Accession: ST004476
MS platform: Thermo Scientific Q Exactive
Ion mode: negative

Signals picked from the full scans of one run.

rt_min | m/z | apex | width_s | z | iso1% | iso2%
16.61 | 240.973 | 9.6e5 | 10 | 1 | 9 | -
16.61 | 286.916 | 8.7e5 | 6 | - | - | -
16.61 | 384.893 | 4.2e5 | 5 | - | - | -
16.61 | 172.958 | 4.1e5 | 7 | - | - | -
16.61 | 362.911 | 3.2e5 | 6 | - | - | -
16.61 | 72.009 | 2.8e5 | 19 | - | - | -
16.61 | 444.914 | 2.2e5 | 6 | - | - | -
16.61 | 326.909 | 2.2e5 | 6 | - | - | -
16.61 | 96.977 | 2.0e5 | 8 | - | - | -
16.61 | 408.911 | 1.3e5 | 7 | - | - | -
16.61 | 83.025 | 4.4e5 | 10 | - | - | -
16.61 | 263.958 | 3.3e5 | 9 | - | - | -
16.61 | 198.981 | 2.9e5 | 9 | - | - | -
16.61 | 274.960 | 2.7e5 | 7 | - | - | -
16.61 | 466.896 | 2.6e5 | 6 | - | - | -
16.61 | 148.061 | 1.5e5 | 164 | - | - | -
16.61 | 91.030 | 1.4e5 | 2 | - | - | -
16.61 | 342.882 | 1.4e5 | 5 | - | - | -
16.61 | 300.929 | 1.3e5 | 5 | - | - | -
16.62 | 162.960 | 7.0e5 | 7 | - | - | -
16.62 | 400.924 | 4.5e5 | 6 | - | - | -
16.62 | 560.915 | 1.3e5 | 5 | - | - | -
16.62 | 161.944 | 1.3e5 | 3 | - | - | -
16.62 | 135.045 | 1.2e5 | 5 | - | - | -
16.62 | 144.975 | 6.2e5 | 8 | - | - | -
16.62 | 101.024 | 4.5e5 | 15 | - | - | -
16.62 | 126.905 | 3.7e5 | 13 | - | - | -
16.62 | 228.932 | 2.2e5 | 7 | - | - | -
16.62 | 222.942 | 1.8e5 | 6 | - | - | -
16.63 | 101.981 | 4.6e5 | 4 | - | - | -
16.63 | 378.961 | 2.1e5 | 6 | - | - | -
16.63 | 502.956 | 2.2e5 | 6 | - | - | -
16.63 | 281.107 | 1.8e5 | 4 | - | - | -
16.63 | 145.971 | 1.4e5 | 3 | - | - | -
16.64 | 100.986 | 8.5e5 | 9 | - | - | -
16.64 | 377.967 | 1.5e5 | 6 | - | - | -
16.64 | 452.902 | 1.4e5 | 4 | - | - | -
16.64 | 380.935 | 1.0e6 | 13 | - | - | -
16.64 | 442.935 | 8.7e5 | 9 | - | - | -
16.64 | 157.055 | 5.0e5 | 8 | - | - | -
16.64 | 320.913 | 3.6e5 | 6 | - | - | -
16.64 | 159.965 | 3.1e5 | 9 | - | - | -
16.64 | 474.940 | 2.8e5 | 7 | - | - | -
16.64 | 248.960 | 1.8e5 | 3 | - | - | -
16.64 | 444.932 | 1.7e5 | 4 | - | - | -
16.64 | 638.889 | 1.3e5 | 3 | - | - | -
16.64 | 404.896 | 1.3e5 | 5 | - | - | -
16.64 | 87.020 | 1.2e5 | 2 | - | - | -
16.65 | 162.940 | 8.2e5 | 4 | - | - | -
16.65 | 270.942 | 8.2e5 | 10 | - | - | -
16.65 | 368.919 | 7.3e5 | 6 | - | - | -
16.65 | 280.984 | 4.5e5 | 12 | - | - | -
16.65 | 450.922 | 3.9e5 | 10 | - | - | -
16.65 | 240.947 | 3.4e5 | 7 | - | - | -
16.65 | 188.939 | 3.4e5 | 7 | - | - | -
16.65 | 346.955 | 3.4e5 | 7 | - | - | -
16.65 | 482.927 | 3.3e5 | 6 | - | - | -
16.65 | 402.916 | 3.2e5 | 7 | - | - | -
16.65 | 82.003 | 3.2e5 | 4 | - | - | -
16.65 | 540.912 | 2.6e5 | 6 | - | - | -
16.65 | 420.953 | 2.0e5 | 6 | - | - | -
16.65 | 608.920 | 1.8e5 | 3 | - | - | -
16.65 | 197.986 | 1.7e5 | 8 | - | - | -
16.65 | 624.894 | 1.3e5 | 2 | - | - | -
16.65 | 264.953 | 4.4e5 | 9 | - | - | -
16.65 | 346.937 | 4.0e5 | 6 | - | - | -
16.65 | 196.994 | 2.5e5 | 5 | - | - | -
16.65 | 548.899 | 1.8e5 | 4 | - | - | -
16.65 | 306.919 | 1.6e5 | 5 | - | - | -
16.65 | 436.927 | 1.6e5 | 2 | - | - | -
16.65 | 500.893 | 1.5e5 | 3 | - | - | -
16.65 | 419.977 | 1.3e5 | 3 | - | - | -
16.66 | 428.940 | 3.1e5 | 9 | - | - | -
16.66 | 526.917 | 1.9e5 | 5 | - | - | -
16.67 | 200.954 | 8.6e5 | 22 | - | - | -
16.67 | 240.992 | 8.3e5 | 19 | 1 | 6 | -
16.67 | 510.943 | 3.6e5 | 10 | - | - | -
16.67 | 322.976 | 2.1e5 | 7 | - | - | -
16.67 | 478.911 | 1.9e5 | 6 | - | - | -
16.67 | 244.963 | 1.3e5 | 2 | - | - | -
16.67 | 418.974 | 9.9e5 | 19 | - | - | -
16.67 | 458.966 | 8.1e5 | 11 | - | - | -
16.67 | 524.938 | 7.1e5 | 11 | - | - | -
16.67 | 154.062 | 6.5e5 | 10 | - | - | -
16.67 | 584.959 | 2.8e5 | 8 | - | - | -
16.67 | 540.969 | 2.7e5 | 9 | - | - | -
16.67 | 591.968 | 2.1e5 | 2 | - | - | -
16.67 | 690.923 | 2.0e5 | 4 | - | - | -
16.67 | 460.964 | 1.4e5 | 7 | - | - | -
16.67 | 346.010 | 1.2e5 | 4 | - | - | -
16.68 | 279.990 | 4.5e5 | 12 | - | - | -
16.68 | 99.038 | 2.4e5 | 13 | - | - | -
16.68 | 97.001 | 1.4e5 | 5 | - | - | -
16.68 | 484.920 | 2.3e5 | 9 | - | - | -
16.68 | 518.930 | 1.3e5 | 2 | - | - | -
16.69 | 420.972 | 1.6e5 | 8 | - | - | -
16.69 | 646.933 | 1.5e5 | 3 | - | - | -
16.69 | 630.902 | 2.2e5 | 4 | - | - | -
16.70 | 462.938 | 5.4e5 | 12 | - | - | -
16.70 | 245.997 | 2.4e5 | 6 | - | - | -
